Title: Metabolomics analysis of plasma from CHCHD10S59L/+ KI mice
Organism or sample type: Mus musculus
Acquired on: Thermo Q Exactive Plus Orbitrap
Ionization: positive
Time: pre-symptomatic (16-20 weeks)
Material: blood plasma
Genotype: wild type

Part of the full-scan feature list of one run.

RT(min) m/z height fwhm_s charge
17.95 143.959 7.1e5 2 -
17.95 303.885 5.8e5 2 -
17.95 162.113 4.8e5 5 -
17.95 186.981 4.8e5 2 -
17.95 116.972 4.4e5 1 -
17.95 161.970 4.0e5 2 -
17.95 140.996 3.7e5 2 -
17.95 141.984 3.2e5 1 -
17.96 74.061 4.1e5 10 -
17.99 114.056 3.3e5 35 -
18.02 533.327 4.5e5 2 1
18.04 294.102 3.6e5 17 1
18.05 224.129 1.8e6 35 1
18.05 346.011 1.2e6 43 -
18.05 69.046 3.1e5 37 -
18.08 74.061 4.4e5 6 -
18.10 74.061 4.4e5 1 -
18.11 315.081 7.0e5 9 -
18.11 191.103 5.4e5 9 -
18.11 205.083 3.9e5 9 -
18.13 112.076 6.5e5 38 -
18.15 84.045 3.3e5 6 -
18.17 282.280 3.5e5 2 1
18.18 104.108 9.6e5 5 1
18.21 102.092 4.3e5 27 -
18.21 114.056 4.1e5 10 1
18.22 184.986 3.6e5 1 -
18.22 303.885 3.3e5 2 -
18.25 84.045 3.2e5 1 -
18.27 74.061 5.1e5 11 -
18.27 184.986 4.8e5 2 -
18.27 143.959 4.3e5 2 -
18.29 102.092 4.1e5 2 -
18.30 74.061 5.1e5 1 -
18.32 114.056 4.1e5 6 1
18.33 102.092 4.2e5 6 -
18.37 74.061 5.5e5 6 -
18.37 104.071 4.0e5 53 -
18.37 114.092 5.7e5 33 -
18.38 182.986 6.0e5 10 -
